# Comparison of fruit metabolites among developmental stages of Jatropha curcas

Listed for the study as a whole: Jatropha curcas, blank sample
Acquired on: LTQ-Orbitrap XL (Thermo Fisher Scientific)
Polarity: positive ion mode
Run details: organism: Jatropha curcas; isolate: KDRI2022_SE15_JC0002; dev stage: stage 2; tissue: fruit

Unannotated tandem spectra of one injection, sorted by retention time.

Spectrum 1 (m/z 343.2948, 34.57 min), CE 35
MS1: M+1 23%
240.254:999

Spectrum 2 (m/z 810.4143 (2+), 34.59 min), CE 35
666.068:115 679.847:243 680.553:231 722.629:118 736.594:999 737.592:170 788.066:131 793.252:52 801.883:142 1065.494:81 1164.453:179 1165.533:119 1221.499:62 1222.531:41

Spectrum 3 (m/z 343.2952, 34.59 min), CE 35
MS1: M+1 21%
240.272:999 313.058:42 330.168:31

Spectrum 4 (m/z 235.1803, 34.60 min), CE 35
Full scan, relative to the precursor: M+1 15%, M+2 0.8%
86.060:999 87.059:519 151.050:42 166.093:359

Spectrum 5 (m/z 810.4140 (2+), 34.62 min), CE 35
666.100:249 679.784:539 680.388:404 681.115:173 722.649:250 736.397:999 737.024:965 788.060:278 801.783:244 1065.461:154 1164.441:347 1165.489:217 1221.460:117 1222.552:117

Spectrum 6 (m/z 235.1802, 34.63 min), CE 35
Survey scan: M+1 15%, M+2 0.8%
86.053:999 87.155:60 166.040:34

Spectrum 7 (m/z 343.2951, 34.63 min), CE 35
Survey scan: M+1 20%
240.264:999 325.147:36

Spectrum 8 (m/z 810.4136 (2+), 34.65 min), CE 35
666.039:149 680.046:544 681.026:119 722.333:70 723.080:76 736.602:999 737.528:185 788.080:167 793.489:82 802.011:132 1065.423:93 1164.447:217 1165.469:107 1221.535:71

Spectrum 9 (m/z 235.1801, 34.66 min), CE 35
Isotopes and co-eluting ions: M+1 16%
86.024:999 87.055:55

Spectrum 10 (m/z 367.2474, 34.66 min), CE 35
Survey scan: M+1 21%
125.073:39 145.078:52 149.149:49 163.198:61 171.085:144 205.200:56 223.117:571 229.278:38 239.174:77 257.278:160 275.255:999 293.225:794 349.163:161

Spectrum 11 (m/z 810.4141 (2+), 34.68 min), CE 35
665.824:127 666.541:158 679.895:469 680.575:515 722.711:239 736.369:999 737.113:924 787.892:133 788.541:147 802.010:223 1065.449:134 1164.447:320 1165.530:178 1221.518:141

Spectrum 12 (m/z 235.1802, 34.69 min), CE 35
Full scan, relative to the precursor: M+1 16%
86.036:999 87.114:57 166.086:35
